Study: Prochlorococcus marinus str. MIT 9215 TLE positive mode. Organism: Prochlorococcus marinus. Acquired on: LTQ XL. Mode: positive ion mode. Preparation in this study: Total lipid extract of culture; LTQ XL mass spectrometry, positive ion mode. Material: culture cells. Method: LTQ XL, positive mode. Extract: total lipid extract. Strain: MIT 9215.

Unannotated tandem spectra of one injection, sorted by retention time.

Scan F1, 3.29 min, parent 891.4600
{"peakList": [[553.225, 176], [554.261, 46], [581.141, 180], [582.236, 46], [612.159, 154], [613.278, 999], [614.361, 268], [831.421, 50], [832.591, 12]]}

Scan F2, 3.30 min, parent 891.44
{"peakList": [[553.290, 138], [581.227, 134], [611.270, 32], [612.419, 234], [613.290, 999], [614.367, 22], [831.378, 19]]}

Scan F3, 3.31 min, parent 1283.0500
{"peakList": [[553.244, 161], [581.273, 89], [612.402, 73], [613.308, 297], [614.308, 13], [891.329, 999], [892.412, 53]]}

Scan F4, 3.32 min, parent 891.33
{"peakList": [[553.268, 201], [580.546, 13], [581.248, 220], [612.261, 189], [613.275, 999], [831.517, 24]]}

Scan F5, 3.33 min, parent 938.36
{"peakList": [[572.321, 119], [573.425, 67], [627.277, 505], [628.295, 266], [631.197, 47], [658.408, 195], [659.279, 504], [660.251, 202], [819.544, 53], [820.520, 39], [850.404, 71], [851.425, 42], [905.373, 999], [906.391, 519]]}

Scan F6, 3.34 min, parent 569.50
{"peakList": [[175.153, 72], [197.161, 56], [209.168, 92], [221.174, 55], [285.215, 60], [411.376, 73], [415.233, 106], [429.423, 74], [457.307, 55], [459.369, 79], [476.325, 999], [477.376, 533], [533.431, 55], [551.321, 514]]}

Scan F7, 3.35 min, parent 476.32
{"peakList": [[145.041, 578], [171.023, 524], [197.091, 423], [209.205, 423], [213.089, 417], [239.216, 607], [249.164, 426], [257.274, 448], [270.280, 483], [323.289, 809], [443.445, 783], [458.326, 999], [459.555, 704], [461.418, 623]]}

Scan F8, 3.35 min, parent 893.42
{"peakList": [[553.249, 185], [554.268, 124], [555.326, 67], [581.290, 287], [582.317, 144], [583.303, 69], [612.509, 217], [613.316, 999], [614.252, 457], [615.253, 186], [831.397, 40], [832.383, 34], [833.467, 11], [859.187, 11]]}

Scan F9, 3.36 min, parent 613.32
{"peakList": [[479.221, 112], [480.275, 59], [481.285, 31], [539.248, 15], [553.242, 729], [554.249, 355], [580.513, 109], [581.299, 999], [582.283, 405], [585.283, 10]]}

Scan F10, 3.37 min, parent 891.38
{"peakList": [[537.413, 21], [553.250, 345], [554.302, 30], [580.394, 15], [581.292, 366], [582.286, 28], [611.347, 53], [612.516, 347], [613.260, 999], [614.280, 53], [831.365, 54], [832.393, 15], [859.419, 14]]}

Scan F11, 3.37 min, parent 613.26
{"peakList": [[479.251, 141], [480.279, 16], [539.226, 21], [552.239, 39], [553.292, 731], [554.310, 15], [581.135, 999], [582.264, 32]]}

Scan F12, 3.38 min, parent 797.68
{"peakList": [[227.182, 80], [265.038, 53], [283.110, 74], [309.233, 67], [371.346, 57], [415.299, 999], [416.267, 42], [509.791, 67], [523.655, 145], [537.529, 110], [551.492, 108], [741.264, 45], [778.680, 60], [779.549, 68]]}
